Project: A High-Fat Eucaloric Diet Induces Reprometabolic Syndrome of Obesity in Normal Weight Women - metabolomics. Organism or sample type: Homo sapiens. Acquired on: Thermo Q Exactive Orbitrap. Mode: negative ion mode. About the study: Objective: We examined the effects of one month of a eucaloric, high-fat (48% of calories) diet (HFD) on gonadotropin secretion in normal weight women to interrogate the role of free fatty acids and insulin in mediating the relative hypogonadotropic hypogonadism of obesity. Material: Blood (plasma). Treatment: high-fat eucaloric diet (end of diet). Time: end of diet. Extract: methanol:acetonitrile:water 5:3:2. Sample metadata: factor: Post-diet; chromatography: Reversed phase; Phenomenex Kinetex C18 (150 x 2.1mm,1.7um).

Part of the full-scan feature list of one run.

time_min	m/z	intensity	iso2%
0.60	197.031	4.0e6	-
0.60	103.039	3.9e6	-
0.60	136.890	2.3e6	-
0.60	175.072	8.4e5	-
0.60	135.894	7.9e5	34
0.60	135.970	4.5e5	-
0.60	134.893	7.5e6	-
0.60	115.039	3.9e6	-
0.60	117.054	2.2e6	-
0.60	112.984	8.1e5	-
0.61	255.087	1.3e6	-
0.62	239.016	8.9e5	10
0.63	145.061	2.3e7	1
0.63	88.039	1.8e6	-
0.63	101.023	7.1e5	-
0.63	71.012	5.5e5	-
0.63	121.028	4.1e5	-
0.63	124.006	8.7e6	4
0.63	131.045	2.7e6	-
0.63	104.034	2.7e6	-
0.63	128.034	8.5e5	-
0.64	145.061	5.0e7	1
0.64	88.039	6.0e6	-
0.64	74.023	2.7e6	-
0.64	127.050	2.0e6	5
0.64	304.071	6.1e5	-
0.64	313.113	5.1e5	-
0.64	432.059	4.8e5	-
0.64	179.055	4.0e7	1
0.64	215.032	1.6e7	33
0.64	129.054	1.5e7	1
0.64	325.125	1.1e7	2
0.64	225.061	9.1e6	5
0.64	119.034	6.1e6	-
0.64	113.023	5.6e6	-
0.64	161.045	5.5e6	1
0.64	118.050	4.9e6	-
0.64	101.023	4.5e6	-
0.64	239.077	4.2e6	2
0.64	71.012	3.9e6	-
0.64	143.034	3.5e6	-
0.64	174.088	2.8e6	-
0.64	298.114	1.8e6	-
0.64	268.104	1.7e6	-
0.64	131.034	1.4e6	-
0.64	284.099	1.2e6	5
0.64	177.040	1.2e6	23
0.64	277.033	1.2e6	-
0.64	131.081	1.1e6	-
0.64	149.044	1.1e6	-
0.64	254.088	8.0e5	-
0.64	354.152	7.7e5	-
0.64	269.088	7.0e5	-
0.64	85.028	5.8e5	-
0.64	311.110	5.8e5	-
0.64	130.050	5.2e5	-
0.64	309.119	5.2e5	-
0.65	359.120	4.7e6	3
0.65	178.050	1.3e6	-
0.65	466.053	4.7e5	-
0.66	188.986	1.2e6	-
0.66	310.126	1.1e6	-
0.66	130.061	1.0e6	-
0.66	367.105	4.6e5	-
0.67	114.055	8.5e6	-
0.67	163.060	2.1e6	4
0.67	223.082	1.7e6	-
0.67	209.066	1.1e6	-
0.67	294.120	7.5e5	-
0.67	206.103	5.4e5	-
0.67	220.119	4.3e5	-
0.68	116.070	2.3e7	-
0.68	180.066	1.0e7	-
0.68	112.050	5.5e6	-
0.68	172.991	5.3e6	-
0.68	243.062	2.0e6	-
0.68	148.043	1.6e6	-
0.68	296.135	7.7e5	-
0.68	146.081	7.1e5	-
0.68	128.070	7.0e5	-
0.68	187.006	5.3e5	-
0.68	130.086	6.1e6	-
0.68	94.979	2.5e6	-
0.68	285.990	2.4e6	-
0.68	154.061	2.0e6	-
0.68	286.998	1.4e6	-
0.68	75.007	9.0e5	-
0.68	141.016	4.1e5	-
0.70	71.012	6.3e5	-
0.71	96.968	9.7e5	-
0.74	94.979	3.7e6	-
0.74	155.001	9.9e5	-
0.75	83.024	1.4e6	-
0.76	89.023	1.6e6	-
0.76	194.905	1.2e6	-
0.88	94.979	3.4e6	-
0.88	83.024	1.8e6	-
0.96	94.979	3.0e6	-
0.96	172.957	1.7e6	-
0.97	140.985	6.5e5	-
